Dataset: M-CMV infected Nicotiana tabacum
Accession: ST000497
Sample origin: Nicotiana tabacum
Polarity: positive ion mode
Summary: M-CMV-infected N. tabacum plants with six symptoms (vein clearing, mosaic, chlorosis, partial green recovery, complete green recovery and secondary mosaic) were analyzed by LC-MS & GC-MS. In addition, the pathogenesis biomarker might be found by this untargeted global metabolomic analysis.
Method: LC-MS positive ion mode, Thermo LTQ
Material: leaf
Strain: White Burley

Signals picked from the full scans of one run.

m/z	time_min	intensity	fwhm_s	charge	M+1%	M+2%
921.7	6.25	1.9e4	9	-	-	-
951.8	6.25	1.8e4	4	-	-	-
922.3	6.25	1.5e4	5	-	-	-
670.3	6.25	1.4e4	3	-	-	-
895.8	6.25	1.3e4	10	1	71	-
944.5	6.25	1.2e4	9	-	-	-
954.6	6.26	5.6e4	5	-	-	-
910.6	6.26	4.6e4	10	-	-	-
902.7	6.26	4.3e4	10	-	-	-
961.5	6.26	2.2e4	3	-	-	-
978.8	6.26	2.0e4	4	-	-	-
748.7	6.26	1.9e4	4	1	74	-
681.9	6.26	1.8e4	2	1	37	-
831.8	6.26	1.7e4	4	-	-	-
536.1	6.26	1.5e4	14	-	-	-
589.6	6.26	1.4e4	4	-	-	-
825.7	6.26	1.3e4	3	-	-	-
812.6	6.26	1.3e4	5	-	-	-
287.3	6.26	1.3e4	6	-	-	-
977.8	6.26	1.3e4	4	-	-	-
792.8	6.26	1.2e4	9	-	-	-
904.7	6.26	5.7e4	8	-	-	-
887.6	6.26	5.3e4	10	1	56	-
702.6	6.26	4.3e4	9	1	50	-
878.8	6.26	4.2e4	8	-	-	-
853.9	6.26	3.7e4	6	-	-	-
852.8	6.26	3.6e4	6	-	-	-
936.7	6.26	3.4e4	8	1	91	-
864.3	6.26	3.0e4	3	1	68	-
889.7	6.26	2.7e4	8	-	-	-
952.8	6.26	1.8e4	5	-	-	-
950.6	6.26	1.8e4	10	-	-	-
945.6	6.26	1.8e4	5	1	95	-
900.8	6.26	1.7e4	9	-	-	-
960.4	6.26	1.6e4	4	-	-	-
604.8	6.26	1.6e4	9	-	-	-
684.6	6.26	1.4e4	10	-	-	-
676.6	6.26	1.3e4	6	1	59	-
648.5	6.27	6.9e4	4	1	65	-
871.0	6.27	4.4e4	3	-	-	-
956.5	6.27	3.9e4	8	1	78	-
637.7	6.27	2.3e4	4	1	51	-
974.6	6.27	1.5e4	5	1	89	-
916.6	6.27	1.5e4	6	-	-	-
641.7	6.27	1.5e4	9	-	-	-
744.5	6.27	1.4e4	6	-	-	-
868.9	6.27	1.4e4	7	-	-	-
846.6	6.27	1.3e4	5	-	-	-
794.3	6.27	1.3e4	3	-	-	-
662.5	6.27	1.3e4	5	-	-	-
857.7	6.27	1.3e4	8	-	-	-
780.7	6.28	6.1e4	3	1	53	27
141.1	6.28	2.7e4	7	-	-	-
934.5	6.28	1.7e4	2	-	-	-
642.5	6.28	1.4e4	5	-	-	-
698.5	6.29	3.3e4	2	-	-	-
385.4	6.29	1.2e4	2	-	-	-
882.4	6.30	5.0e4	2	1	58	-
187.0	6.30	4.6e4	10	-	-	-
879.7	6.30	4.1e4	4	-	-	-
907.4	6.30	2.2e4	5	-	-	-
615.7	6.30	1.4e4	5	-	-	-
866.6	6.30	1.2e4	2	-	-	-
605.8	6.30	1.2e4	11	-	-	-
621.0	6.30	1.5e4	3	-	-	-
766.2	6.30	1.5e4	2	-	-	-
603.7	6.30	1.3e4	4	-	-	-
93.0	6.32	4.8e4	17	-	-	-
97.8	6.32	3.7e4	16	-	-	-
203.1	6.32	3.6e4	17	-	-	-
200.1	6.32	2.6e4	35	-	-	-
139.1	6.33	3.1e4	7	-	-	-
200.9	6.35	3.4e4	12	-	-	-
205.1	6.36	6.9e4	17	-	-	-
204.1	6.37	5.0e4	18	-	-	-
165.0	6.37	2.2e4	34	-	-	-
105.1	6.37	2.1e4	42	-	-	-
295.9	6.37	1.8e4	11	-	-	-
94.1	6.37	1.3e4	22	-	-	-
295.1	6.38	2.5e4	10	-	-	-
202.1	6.40	2.6e4	29	-	-	-
286.3	6.41	1.2e4	21	-	-	-
105.9	6.42	4.2e4	16	-	-	-
206.1	6.42	1.5e4	43	-	-	-
194.0	6.43	1.9e4	25	-	-	-
84.0	6.46	4.2e4	27	-	-	-
188.1	6.46	1.8e4	24	-	-	-
212.1	6.46	1.2e4	27	-	-	-
213.0	6.47	1.7e4	3	-	-	-
211.0	6.48	1.4e4	35	-	-	-
195.2	6.49	5.5e4	22	-	-	-
216.2	6.49	1.5e4	25	-	-	-
303.4	6.49	1.6e4	16	-	-	-
209.2	6.50	1.3e4	20	-	-	-
193.2	6.59	1.4e4	26	-	-	-
95.3	6.63	1.4e4	5	-	-	-
209.9	6.64	3.3e4	28	-	-	-
179.2	6.68	2.1e4	29	-	-	-
303.5	6.77	1.5e4	11	-	-	-
96.3	6.83	1.8e4	3	-	-	-
